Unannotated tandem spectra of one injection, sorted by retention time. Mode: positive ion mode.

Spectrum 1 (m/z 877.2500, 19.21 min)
       m/z      Abund
=====================
  577.6048        148
  603.4012        121
  703.5749        114
  741.1406        160
  758.8146         86
  761.1165         82
  788.9757         92
  791.2968        112
  792.3032        295
  816.7372        102
  817.5687        131
  841.0613        141
  859.3668        999
  860.5308        401

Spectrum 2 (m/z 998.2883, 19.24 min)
       m/z      Abund
=====================
  281.2087        202
  355.0718        407
  356.1230        339
  429.0657        364
  430.1863        343
  503.1994        169
  504.1780        209
  669.0635        111
  726.1257        128
  867.6011        149
  910.6636        138
  964.0284        999
  967.2149        119
  981.6523        238

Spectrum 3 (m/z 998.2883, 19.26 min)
       m/z      Abund
=====================
  280.9685        191
  341.0172        226
  354.9849        630
  371.1130        190
  429.0642        999
  445.0574        282
  502.9730        821
  913.3121        195
  935.5597        275
  936.6447        256
  962.1929        318
  963.0459        540
  979.6228        298
  980.7346        352

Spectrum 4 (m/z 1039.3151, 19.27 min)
       m/z      Abund
=====================
  630.5408        192
  734.0143        252
  846.2113        205
  862.1786        255
  879.2819        180
  883.9587        327
  897.0689        201
  907.8810        180
  955.7262        770
  980.7001        207
  986.6452        189
 1005.1604        999
 1017.1801        209
 1022.8843        213

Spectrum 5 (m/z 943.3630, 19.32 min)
       m/z      Abund
=====================
  807.5154        166
  855.7051        293
  857.4817        413
  858.1754        178
  880.4411        227
  882.8542        384
  883.7349        274
  885.0775        285
  896.7339        292
  897.7004        249
  906.3660        134
  907.5179        330
  924.7395        563
  925.6202        999

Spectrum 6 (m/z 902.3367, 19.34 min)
       m/z      Abund
=====================
  281.0308        272
  299.0449         60
  355.2363         55
  429.0323        384
  503.0302        999
  739.5503         96
  740.6308        217
  741.2661        488
  817.1450        103
  841.7259         58
  842.5798         89
  883.7770        108
  884.7603        137
  885.5138         56

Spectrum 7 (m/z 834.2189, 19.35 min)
       m/z      Abund
=====================
  149.0449         55
  207.0323         56
  223.0638        306
  225.0428        148
  266.9992        164
  281.0513        403
  285.0097        290
  297.0832         35
  299.0618        271
  341.0178        244
  355.0700        999
  359.0287        180
  371.1003         52
  429.0885         70

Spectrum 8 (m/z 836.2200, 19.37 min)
       m/z      Abund
=====================
  223.0637        429
  225.0442        211
  266.9987        162
  281.0508        457
  282.0515        174
  283.0482        205
  285.0096        329
  287.0067        154
  299.0610        330
  341.0167        232
  355.0696        999
  356.0699        484
  357.0674        682
  359.0283        202

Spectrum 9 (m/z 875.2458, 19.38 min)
       m/z      Abund
=====================
  310.3721        220
  575.4769        335
  601.4354        264
  723.4468        319
  735.5515        211
  787.4735        203
  789.1196        333
  790.0316        685
  812.7075        300
  814.7713        390
  815.5720        304
  838.8505        278
  857.1125        999
  857.8390        839

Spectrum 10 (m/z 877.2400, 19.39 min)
       m/z      Abund
=====================
  577.4583        243
  589.4796        110
  603.5159        217
  747.5199        117
  783.0214        120
  791.7236        119
  792.4950        248
  817.7173        153
  819.3809        246
  838.8448        122
  841.3049        193
  858.6220        594
  859.6261        999
  860.6454        194

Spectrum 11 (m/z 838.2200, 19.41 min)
       m/z      Abund
=====================
  223.0642        286
  225.0559        196
  281.0513        290
  282.0514        207
  283.0479        313
  285.0096        186
  287.0071        279
  299.0612        186
  343.0148        213
  355.0710        519
  356.0699        418
  357.0669        999
  358.0681        290
  359.0591        195

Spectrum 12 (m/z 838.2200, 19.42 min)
       m/z      Abund
=====================
  355.0260        410
  356.0840        368
  357.0618        934
  359.0017        405
  371.0676        559
  372.0682        596
  373.0514        999
  374.0747        458
  430.1187        390
  431.0917        779
  433.0416        412
  446.0616        464
  447.0355        947
  449.1269        400

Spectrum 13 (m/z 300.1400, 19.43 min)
       m/z      Abund
=====================
  114.1552         75
  164.0538        203
  196.1596         72
  213.1929         99
  215.9120        120
  226.1924         69
  241.2094         91
  257.9134        217
  259.0237         75
  261.9971        143
  266.3159         58
  282.1075        972
  283.1854        999
  284.1684         78

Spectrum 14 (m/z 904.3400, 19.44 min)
       m/z      Abund
=====================
  503.3493        163
  504.1303         97
  505.1166        126
  547.4315        120
  605.5590         86
  743.0314         94
  818.9991        144
  819.8209        156
  843.8651         93
  844.8300        154
  859.9863         81
  885.7147        272
  886.6931        249
  887.6547        999

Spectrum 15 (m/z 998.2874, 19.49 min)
       m/z      Abund
=====================
  355.1262        326
  429.1177        536
  503.0961        716
  643.2441        251
  862.0845        228
  867.7532        189
  893.6786        373
  913.1698        702
  936.7255        199
  938.3269        570
  961.7820        475
  963.0820        971
  979.9929        999
  980.7812        698

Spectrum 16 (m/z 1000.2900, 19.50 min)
       m/z      Abund
=====================
  281.0743        128
  354.9639        185
  356.0443        100
  430.0201        144
  431.0982        123
  503.1852        124
  505.0598        121
  823.9263         95
  910.6199        113
  915.4074        214
  939.4457        144
  940.3590         94
  964.6327        264
  982.6547        999

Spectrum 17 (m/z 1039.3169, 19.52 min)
       m/z      Abund
=====================
  633.4360        217
  783.6417        266
  897.3698        311
  904.2936        245
  909.7151        214
  954.8004        454
  955.5707        999
  980.6331        574
  981.6089        335
  994.6478        177
 1015.4424        177
 1021.8094        822
 1022.6695        654
 1023.6124        216

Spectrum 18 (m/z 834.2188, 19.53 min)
       m/z      Abund
=====================
  149.0446         46
  207.0323         47
  223.0637        304
  225.0428        163
  266.9988        147
  281.0510        461
  285.0101        265
  297.0828         36
  299.0616        319
  341.0173        207
  355.0698        999
  359.0277        133
  371.0991         52
  429.0877         71

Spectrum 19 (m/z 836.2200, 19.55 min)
       m/z      Abund
=====================
  223.0641        431
  225.0457        151
  266.9987        131
  281.0519        555
  282.0512        235
  283.0486        193
  285.0092        368
  299.0611        328
  301.0593        189
  343.0152        162
  355.0695        999
  356.0696        536
  357.0681        684
  359.0306        127

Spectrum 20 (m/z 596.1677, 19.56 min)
       m/z      Abund
=====================
  147.0657         53
  149.0449        182
  221.0845        360
  239.0952        109
  266.9991        157
  281.0513        237
  285.0098        292
  299.0618        155
  326.9662         38
  344.9768         47
  355.0701        999
  400.9845        181
  415.0370        101
  418.9951         56

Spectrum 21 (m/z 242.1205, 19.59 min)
       m/z      Abund
=====================
   80.9744        107
   97.9898        135
  135.0613        108
  142.0098         70
  150.1433        156
  167.1960        176
  177.9693        102
  182.0745        586
  183.1476        298
  196.1620        157
  196.9673        214
  210.2180        122
  224.2499        999
  225.1964        350

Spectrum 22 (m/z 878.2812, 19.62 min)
       m/z      Abund
=====================
  267.0275         61
  281.0547        122
  341.0470         72
  355.0289        999
  371.0755        115
  429.0790        227
  445.0464        140
  503.0240        207
  519.0260         46
  576.3301         31
  577.1484        107
  813.4584         45
  815.0013        596
  860.5355         44

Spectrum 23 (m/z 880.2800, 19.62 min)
       m/z      Abund
=====================
  281.1450        157
  355.0836        989
  356.0868        542
  357.1096        700
  429.1230        269
  431.1152        257
  447.0670        191
  504.0630        195
  505.1610        264
  520.9408        115
  579.2025        243
  815.5358        176
  816.5778        325
  817.2451        999

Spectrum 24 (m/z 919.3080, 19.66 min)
       m/z      Abund
=====================
  671.6617        175
  673.5258        207
  733.5795        324
  734.6907        371
  783.6808        171
  789.5702        250
  833.9640        999
  834.9297        536
  837.5640        211
  858.7441        257
  859.6738        419
  861.6235        262
  900.7244        856
  901.7661        504

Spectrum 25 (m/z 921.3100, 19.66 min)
       m/z      Abund
=====================
  397.3094        159
  485.3890        165
  655.6874        155
  679.4835        267
  714.7214        180
  791.2574        163
  835.6558        555
  836.4630        449
  860.7829        200
  861.5375        204
  882.2733        162
  902.6602        406
  903.8795        999
  904.7041        885

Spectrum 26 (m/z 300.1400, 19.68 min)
       m/z      Abund
=====================
  121.1280        112
  128.1446        109
  136.9969        136
  168.1262        390
  175.1539        137
  187.9159        132
  207.1329        208
  216.0822        161
  240.1621        408
  257.0222        161
  259.0328         91
  265.2961        155
  282.1261        720
  283.1674        999

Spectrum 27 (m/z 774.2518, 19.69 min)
       m/z      Abund
=====================
  149.0448         78
  207.0318         32
  221.0836         38
  223.0637        129
  225.0429         65
  266.9989        140
  281.0511        293
  285.0096        264
  299.0616        176
  341.0175        322
  355.0698        999
  359.0285        230
  371.1018         64
  429.0879         89

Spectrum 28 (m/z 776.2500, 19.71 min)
       m/z      Abund
=====================
  223.0640        202
  266.9991        216
  281.0513        358
  283.0491        158
  285.0094        290
  299.0610        189
  341.0179        266
  342.0173        182
  343.0151        258
  355.0700        999
  356.0703        540
  357.0674        835
  359.0289        243
  361.0269        199

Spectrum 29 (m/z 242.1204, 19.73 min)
       m/z      Abund
=====================
  114.0487        150
  124.0209        113
  135.0137        130
  158.2035        252
  165.1292        131
  182.0576        545
  183.0535        513
  195.1815        125
  196.0371        191
  200.1423        192
  206.2217        213
  208.1831         79
  224.1935        979
  225.1633        999

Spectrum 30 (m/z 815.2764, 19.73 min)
       m/z      Abund
=====================
  165.1656         57
  227.8726         48
  306.0278         53
  343.1945         50
  383.9680         48
  402.6584         50
  611.4061         49
  658.0577         55
  738.4521         47
  754.3240         64
  774.7564         48
  796.5749        999
  797.5754        613

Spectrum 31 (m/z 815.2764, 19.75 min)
       m/z      Abund
=====================
  184.1413         51
  711.7537         52
  726.7422         42
  727.6208         82
  730.0622         94
  753.6450         61
  755.6616        146
  756.8141         49
  757.5365         46
  779.1257         69
  779.8065         50
  796.6149        982
  797.5714        999
  798.7098         86

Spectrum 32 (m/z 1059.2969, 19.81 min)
       m/z      Abund
=====================
  281.0529        593
  282.0614        230
  340.9752        202
  355.0482        999
  356.0250        488
  414.9865        212
  429.0399        472
  430.0202        514
  503.0657        389
  504.0345        443
  563.0391        194
  654.2021        243
 1022.0612        260
 1024.1301        280

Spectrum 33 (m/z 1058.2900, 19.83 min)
       m/z      Abund
=====================
  267.0740         95
  281.0393        321
  299.0229         99
  341.0831        146
  355.0573        999
  359.0195        114
  429.0794        714
  503.0420        477
  563.0571        169
  577.2124        123
  801.2174         95
 1021.1987        112
 1022.5931        112
 1023.3228        137

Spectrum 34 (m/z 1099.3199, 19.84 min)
       m/z      Abund
=====================
  823.3712        185
  941.7902        276
  969.9467        235
 1009.4493        204
 1014.4296        800
 1041.3492        185
 1042.4626        400
 1058.5319        260
 1062.9817        308
 1080.8810        999
 1081.7174        463
 1082.8154        262
 1087.8289        247
 1093.1279        296

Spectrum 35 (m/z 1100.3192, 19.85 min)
       m/z      Abund
=====================
  279.1204        253
  733.1823        436
  783.3935        244
  856.5490        267
  874.4717        355
  940.5888        359
  966.0495        918
 1016.8101        501
 1018.9767        370
 1027.8885        310
 1039.3539        275
 1040.6451        261
 1045.1414        463
 1084.8427        999

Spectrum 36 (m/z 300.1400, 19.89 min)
       m/z      Abund
=====================
  123.1267         97
  132.9079         89
  199.0401        101
  205.1172        147
  212.0857        129
  223.9701        105
  240.0773        371
  244.1335        102
  245.1402        101
  254.2111         92
  258.0432        200
  272.1608        100
  282.2658        351
  283.1911        999

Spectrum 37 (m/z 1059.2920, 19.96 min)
       m/z      Abund
=====================
  281.0040        228
  354.9890        701
  356.0399        239
  428.9016        302
  430.9675        238
  490.0035        294
  491.0928        241
  562.9816        481
  564.0120        472
  565.0361        511
  713.0542        248
  787.0328        366
  803.0905        300
 1024.9924        999

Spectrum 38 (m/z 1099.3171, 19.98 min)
       m/z      Abund
=====================
  532.6503        387
  634.6426        510
  739.6368        435
  753.5035        472
  767.4601        539
  803.5195        377
  926.7056        394
  964.9728        544
 1015.8682        700
 1016.5126        873
 1041.0541        544
 1055.1484        560
 1082.7266        999
 1083.7356        832

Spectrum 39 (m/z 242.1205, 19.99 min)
       m/z      Abund
=====================
  127.9828         88
  135.0911         81
  169.0432         77
  177.9584         94
  181.9973        761
  183.1062        192
  196.1344         71
  200.1731        164
  207.2018        229
  211.7743         60
  214.2207        165
  222.7688         58
  224.0961        999
  225.1454        290

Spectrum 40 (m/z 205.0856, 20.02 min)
       m/z      Abund
=====================
  151.0844         70
  205.0861        999

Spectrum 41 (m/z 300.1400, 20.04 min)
       m/z      Abund
=====================
   80.9129        137
   99.9745        139
  101.0816        145
  112.1041        205
  140.0962        135
  205.1104        152
  212.0547        159
  213.1009        143
  236.8013        120
  239.9956        261
  258.1320        166
  265.2128        306
  282.1499        999
  283.1367        886

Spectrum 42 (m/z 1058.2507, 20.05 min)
       m/z      Abund
=====================
  354.9478        572
  356.0585        401
  371.0570        367
  429.0281        371
  563.0211        620
  564.0663        999
  710.9884        279
  712.0366        261
  728.0951        415
  786.1406        268
  801.9788        418
  974.2524        263
 1023.4630        472
 1024.1150        871

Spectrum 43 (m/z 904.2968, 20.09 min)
       m/z      Abund
=====================
  280.9628        169
  340.9992        196
  355.0126        899
  371.0861        210
  429.0524        169
  503.0837        410
  577.0587        281
  819.1908        341
  843.5532        231
  844.6140        244
  869.0379        919
  885.5658        345
  886.5359        238
  887.5150        999

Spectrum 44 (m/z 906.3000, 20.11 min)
       m/z      Abund
=====================
  277.0506        147
  340.9775        151
  355.1138        725
  357.0801        279
  429.0442        300
  503.0167        156
  505.1398        177
  820.9290        475
  842.9433        144
  869.9429        228
  871.1675        999
  887.7566        204
  888.5804        793
  889.6247        271

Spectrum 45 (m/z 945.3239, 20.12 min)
       m/z      Abund
=====================
  859.5002        622
  860.2926        293
  870.9034        196
  882.4646        299
  884.7327        222
  885.6456        337
  887.4533        271
  909.4729        168
  910.4985        187
  912.5616        235
  926.6682        999
  927.6219        740
  928.4715        218
  940.9767        168

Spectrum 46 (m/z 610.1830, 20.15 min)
       m/z      Abund
=====================
  147.0657         47
  149.0449        150
  221.0845        309
  239.0952         91
  266.9991        106
  281.0514        202
  285.0099        202
  299.0618        136
  344.9767         33
  355.0701        999
  400.9846        161
  415.0371        112
  418.9951         42
  489.0562         28

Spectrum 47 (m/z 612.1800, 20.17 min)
       m/z      Abund
=====================
  149.0448        237
  221.0843        367
  222.0849        108
  223.0807        145
  281.0511        181
  283.0484        135
  285.0096        188
  287.0067        134
  299.0615        119
  355.0700        631
  356.0705        434
  357.0675        999
  402.9825        183
  417.0345        125

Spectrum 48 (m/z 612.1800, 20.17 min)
       m/z      Abund
=====================
  220.9944         39
  222.0445         21
  222.9901         25
  280.9832         44
  281.9823         21
  282.9685         44
  355.0293        702
  356.0003        522
  356.9766        999
  371.0225         33
  372.0136         24
  373.0089         51
  579.0536         73
  594.8541         51

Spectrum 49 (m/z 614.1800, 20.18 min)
       m/z      Abund
=====================
  149.0450        215
  221.0845        260
  222.0846        137
  223.0810        260
  283.0484        208
  287.0070        209
  301.0594        136
  355.0706        196
  356.0708        317
  357.0678        999
  358.0682        515
  359.0658        594
  402.9821        123
  404.9803        150

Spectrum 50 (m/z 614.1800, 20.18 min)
       m/z      Abund
=====================
  221.0454         37
  223.0479         44
  283.0303         56
  355.0439        242
  356.0663        364
  357.0496        999
  358.0300        556
  359.0143        589
  373.0534         52
  374.0771         25
  375.0454         33
  580.0756         28
  581.0447         81
  597.1595         48

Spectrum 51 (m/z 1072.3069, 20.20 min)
       m/z      Abund
=====================
  281.1251        265
  341.0051        214
  342.0646        161
  355.0455        939
  356.0560        434
  371.2108        192
  372.1699        149
  429.0578        430
  430.1205        292
  445.2362        166
  503.1315        370
  504.1115        407
 1037.4106        390
 1038.2948        999

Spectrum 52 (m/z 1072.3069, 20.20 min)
       m/z      Abund
=====================
  267.0618         93
  281.0771        318
  324.9812         78
  341.0448        239
  355.0736        999
  371.1692        239
  415.1783         55
  429.0549        636
  445.1123        227
  503.1326        512
  519.1866         59
  577.0838        117
 1036.3438        350
 1037.2266        944

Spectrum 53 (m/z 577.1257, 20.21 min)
       m/z      Abund
=====================
  147.0658        194
  149.0447        561
  221.0843        999
  239.0952        242
  266.9991        122
  281.0511        496
  285.0096        230
  299.0616        302
  326.9659        161
  344.9776        190
  355.0703        525
  400.9838        543
  415.0371        225
  418.9959        141

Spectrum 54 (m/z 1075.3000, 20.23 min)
       m/z      Abund
=====================
  280.8955        176
  283.0131        186
  340.9745        165
  355.0017        641
  356.0485        441
  357.0176        309
  430.0872        170
  431.0584        207
  503.0381        174
  503.9359        164
  505.0038        281
  506.0301        186
 1039.4608        539
 1040.1178        999

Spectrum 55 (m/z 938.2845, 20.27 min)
       m/z      Abund
=====================
  149.0446        158
  223.0641         97
  225.0438        119
  237.0791        674
  266.9992        185
  281.0516        294
  285.0090        322
  299.0609        261
  341.0171        525
  355.0695        999
  359.0287        348
  406.8933         58
  429.0870        130
  627.2879         56

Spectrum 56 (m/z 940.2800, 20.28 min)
       m/z      Abund
=====================
  281.0687        177
  340.9949        223
  354.9700        505
  356.0375        345
  356.9982        279
  371.0716        252
  429.0768        833
  430.0518        696
  431.0270        867
  447.0486        274
  503.0880        181
  890.5213        429
  891.2383        999
  905.1703        450

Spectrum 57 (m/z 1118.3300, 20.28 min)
       m/z      Abund
=====================
  355.1047        999
  529.9301        425
  653.4280        233
  683.1495        340
  769.2214        322
  831.9555        361
  888.4183        211
  897.3693        212
  931.2000        372
  948.5318        657
  960.7384        392
  962.9907        635
  977.4948        219
  999.0385        380

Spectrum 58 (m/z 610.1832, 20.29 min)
       m/z      Abund
=====================
  147.0657         41
  149.0449        145
  221.0845        309
  239.0952         95
  266.9990        107
  281.0514        194
  285.0099        191
  299.0619        133
  326.9665         25
  344.9767         31
  355.0702        999
  400.9847        160
  415.0370        105
  418.9957         43

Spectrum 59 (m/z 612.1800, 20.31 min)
       m/z      Abund
=====================
  149.0448        224
  221.0844        398
  223.0807        155
  266.9985        110
  281.0508        174
  283.0480        134
  285.0097        194
  287.0067        155
  299.0619        117
  355.0699        659
  356.0705        403
  357.0675        999
  402.9818        201
  417.0353        144

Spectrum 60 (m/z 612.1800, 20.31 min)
       m/z      Abund
=====================
  221.1411         28
  222.1270         17
  223.1201         14
  281.1062         32
  282.0575         22
  283.1454         52
  355.1219        507
  356.1134        378
  357.0923        999
  371.1299         33
  372.1109         23
  373.1077         47
  579.1210         65
  595.0777         48

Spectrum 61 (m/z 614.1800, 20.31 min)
       m/z      Abund
=====================
  149.0448        224
  151.0413        127
  221.0842        250
  223.0807        258
  283.0483        202
  287.0064        219
  301.0584        151
  355.0705        212
  356.0706        291
  357.0676        999
  358.0670        470
  359.0648        647
  402.9809        148
  404.9805        149

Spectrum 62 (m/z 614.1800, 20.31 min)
       m/z      Abund
=====================
  220.9887         29
  223.0563         26
  269.0404         26
  283.0061         58
  355.0349        180
  356.0651        260
  357.0519        999
  358.0545        458
  359.0468        552
  373.1028         52
  374.1542         25
  375.0602         49
  581.1283         80
  597.1942         54

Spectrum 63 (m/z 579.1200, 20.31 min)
       m/z      Abund
=====================
  221.0408        354
  223.0922        190
  281.0443        196
  301.1300        999
  355.0655        325
  357.0788        460
  416.9348        457
  465.1873        194
  491.0474        314
  548.7508        358
  560.6633        476
  561.4176        496
  562.9724        304
  570.7267        347

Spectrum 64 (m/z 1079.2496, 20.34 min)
       m/z      Abund
=====================
 1044.1643        999

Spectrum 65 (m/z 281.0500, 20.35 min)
       m/z      Abund
=====================
  137.0501        156
  149.0214        301
  150.1592        222
  151.1007        199
  169.0941        185
  193.1744        234
  205.0123        474
  206.1150        756
  207.0605        586
  221.2138        189
  235.2299        271
  239.2505        183
  245.2216        235
  263.3129        999

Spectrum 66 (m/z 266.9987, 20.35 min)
       m/z      Abund
=====================
  122.0600         10
  129.0728         21
  145.1044         36
  183.0910          8
  223.9774         10
  224.9790         30
  250.9675         24
  266.9991        999

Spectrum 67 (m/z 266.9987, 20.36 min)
       m/z      Abund
=====================
  109.1243         83
  112.8961        102
  123.1198        221
  129.0431         88
  145.1680        125
  169.0471        474
  176.1611        267
  206.2348        121
  207.0725        253
  209.1776        116
  221.2326        102
  225.1238        215
  249.1705        999
  250.0833        145

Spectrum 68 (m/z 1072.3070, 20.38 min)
       m/z      Abund
=====================
  281.0853        285
  282.1296        182
  341.1337        350
  355.0377        822
  356.0209        740
  372.1969        208
  429.1140        679
  430.0919        327
  503.2086        852
  504.1034        573
  520.1953        174
 1036.7445        209
 1037.6145        468
 1038.2709        999

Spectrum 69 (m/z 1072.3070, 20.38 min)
       m/z      Abund
=====================
  280.9586        402
  324.9794         88
  340.9012        214
  354.9966        904
  371.0413        205
  415.0172         92
  429.0742        704
  445.1003        129
  502.4378        117
  503.1412        509
  519.1123        156
  577.0628         77
 1036.5892        291
 1037.2574        999

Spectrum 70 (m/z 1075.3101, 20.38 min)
       m/z      Abund
=====================
  281.0753        233
  282.1758        103
  283.0735        117
  355.0790        478
  356.0863        321
  357.0639        248
  357.9952         88
  372.1761        126
  429.1293        166
  430.1627        187
  431.1199        116
  504.1655        174
 1039.0031        138
 1040.0947        999

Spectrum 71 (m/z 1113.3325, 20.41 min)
       m/z      Abund
=====================
  668.8486        574
  711.1366        131
  917.5350        628
  981.3625         96
  987.5723        573
 1025.7875        999
 1075.3612        707
 1079.5856        106
 1095.1434        452
 1096.2179        687

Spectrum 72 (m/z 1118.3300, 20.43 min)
       m/z      Abund
=====================
  355.0085        870
  400.1269        493
  590.2649        706
  777.1893        999
  839.7159        461
  857.8229        605
  998.6833        641
 1033.1158        543
 1049.4500        439
 1050.5239        746
 1075.7374        652
 1080.5387        453
 1099.7705        615
 1100.5342        550

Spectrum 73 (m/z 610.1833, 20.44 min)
       m/z      Abund
=====================
  147.0657         49
  149.0449        139
  221.0844        315
  239.0951         94
  266.9990        110
  281.0513        204
  285.0098        198
  299.0618        128
  344.9771         33
  355.0700        999
  400.9844        155
  415.0369        115
  418.9949         40
  489.0556         29

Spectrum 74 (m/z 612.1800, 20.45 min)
       m/z      Abund
=====================
  149.0449        226
  221.0844        362
  223.0810        126
  239.0948         99
  281.0510        185
  283.0481        167
  285.0097        173
  287.0071        139
  299.0614        117
  355.0700        584
  356.0705        370
  357.0675        999
  402.9817        216
  417.0349        132

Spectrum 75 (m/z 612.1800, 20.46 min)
       m/z      Abund
=====================
  221.1036         38
  222.1438         25
  280.9930         55
  282.0596         18
  283.0312         42
  355.0504        502
  356.0662        395
  357.0446        999
  371.0895         28
  372.2126         23
  373.0493         57
  417.0476         17
  579.1288         74
  594.9471         56

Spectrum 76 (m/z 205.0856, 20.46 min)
       m/z      Abund
=====================
  103.9667         57
  104.0709         96
  133.1065         56
  135.0965         60
  159.1180         93
  163.9699         53
  177.9104         57
  205.0859        999

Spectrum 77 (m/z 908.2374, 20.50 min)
       m/z      Abund
=====================
  149.0449         99
  207.0326         57
  223.0639        225
  225.0431        167
  266.9990        173
  281.0513        411
  285.0098        333
  299.0617        267
  341.0178        417
  355.0700        999
  359.0287        291
  371.1010         43
  415.0376         44
  429.0885        118

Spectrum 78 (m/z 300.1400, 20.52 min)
       m/z      Abund
=====================
  138.9865         88
  156.1442         97
  179.0983        195
  207.1476        151
  229.1190        124
  236.1046         89
  241.1728        155
  244.2626        172
  245.1794        125
  258.8939         86
  268.2244         87
  276.6991         95
  282.0988        577
  283.1791        999

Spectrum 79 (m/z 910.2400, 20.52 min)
       m/z      Abund
=====================
  149.0448        181
  223.0636        380
  225.0432        214
  266.9995        234
  281.0514        515
  282.0512        183
  285.0093        431
  299.0614        346
  341.0175        427
  343.0153        237
  355.0695        999
  356.0703        550
  357.0675        561
  359.0280        308

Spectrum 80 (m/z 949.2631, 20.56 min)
       m/z      Abund
=====================
  635.9230         77
  678.7825         71
  693.4847         73
  745.1594         78
  813.1442         89
  863.5655         88
  864.3766        373
  888.7549         94
  889.5919        105
  913.6119        161
  923.0150         82
  930.8027        213
  931.7150        999
  932.8573        516

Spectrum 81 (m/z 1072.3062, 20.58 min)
       m/z      Abund
=====================
  266.9335        221
  280.9550        328
  340.9655        360
  355.0120        999
  371.1094        216
  429.1169        654
  502.9803        272
  936.5210        161
  987.0956        353
 1011.9771        240
 1036.3514        510
 1037.2170        509
 1053.8086        313
 1054.6710        324

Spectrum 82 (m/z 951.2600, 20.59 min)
       m/z      Abund
=====================
  663.3808        199
  821.2485        198
  829.9816        252
  854.4786        239
  858.6975        205
  866.1641        375
  890.2965        227
  891.5174        236
  893.7706        368
  914.7952        298
  915.7714        229
  932.5643        617
  933.5603        999
  934.4419        534

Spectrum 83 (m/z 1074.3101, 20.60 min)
       m/z      Abund
=====================
  341.1379        462
  355.0995        999
  356.0457        287
  371.0714        294
  429.1415        315
  430.0248        265
  431.1122        429
  503.0509        373
  505.0023        289
  726.0279        296
  989.3035        415
 1038.3160        616
 1039.2524        642
 1056.3011        700

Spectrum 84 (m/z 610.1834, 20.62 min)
       m/z      Abund
=====================
  147.0656         48
  149.0449        142
  221.0845        305
  239.0952         91
  266.9991        111
  281.0514        202
  285.0099        202
  299.0618        144
  326.9662         28
  344.9770         33
  355.0702        999
  400.9847        161
  415.0370        105
  418.9953         40

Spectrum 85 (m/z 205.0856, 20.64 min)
       m/z      Abund
=====================
  104.1355         95
  105.0553         53
  107.0400         34
  109.0852         28
  123.1235         34
  135.0609         33
  144.1249         40
  148.9658        999
  159.0794         53
  161.0670         37
  163.2097         54
  163.9713        239
  177.1059         71
  187.0679        101

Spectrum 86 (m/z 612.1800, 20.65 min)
       m/z      Abund
=====================
  149.0450        131
  221.0843        269
  222.0849         68
  223.0808        104
  239.0951         81
  281.0511        143
  283.0486        109
  285.0096         77
  299.0614         78
  355.0700        636
  356.0705        428
  357.0675        999
  402.9831        124
  417.0341        132

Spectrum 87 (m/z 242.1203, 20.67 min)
       m/z      Abund
=====================
  107.8618         97
  161.1432         97
  168.9730        105
  182.1132        538
  195.0994         84
  196.1274         90
  197.1086        117
  199.0529        110
  200.0810        424
  206.1235        219
  213.0214        149
  223.0790        175
  224.1449        999
  225.0561        664

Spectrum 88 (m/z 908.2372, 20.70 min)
       m/z      Abund
=====================
  149.0449         93
  207.0322         52
  223.0639        191
  225.0429        147
  266.9989        189
  281.0512        396
  285.0097        325
  299.0617        273
  341.0178        392
  355.0700        999
  359.0286        268
  371.1012         45
  415.0370         30
  429.0883        104

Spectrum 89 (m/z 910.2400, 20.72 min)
       m/z      Abund
=====================
  223.0636        244
  225.0435        166
  266.9987        179
  281.0511        442
  282.0516        147
  285.0095        386
  299.0617        287
  341.0172        331
  343.0151        151
  355.0699        999
  356.0702        424
  357.0671        567
  359.0287        251
  361.0268        151

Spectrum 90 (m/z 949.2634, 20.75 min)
       m/z      Abund
=====================
  341.3806        116
  397.3542         98
  813.0803         91
  828.2540         74
  830.8181         71
  864.0022        364
  889.0346         74
  889.9205        142
  890.6425         75
  903.6723         61
  913.5358         75
  930.4841        144
  931.6095        999
  932.7179        288

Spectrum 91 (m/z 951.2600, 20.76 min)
       m/z      Abund
=====================
  339.2759        430
  721.6447        350
  761.6323        496
  815.1205        904
  858.6050        620
  865.9197        999
  866.8299        440
  877.0770        359
  891.0425        463
  895.4820        542
  912.1408        653
  932.7856        888
  933.7747        926
  940.9741        389

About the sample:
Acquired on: LTQ Velos ETD
Study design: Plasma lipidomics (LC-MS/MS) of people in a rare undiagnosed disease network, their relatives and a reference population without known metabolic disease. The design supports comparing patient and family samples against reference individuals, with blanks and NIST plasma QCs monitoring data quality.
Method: LC-MS/MS lipidomics positive mode
Run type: blank
Project: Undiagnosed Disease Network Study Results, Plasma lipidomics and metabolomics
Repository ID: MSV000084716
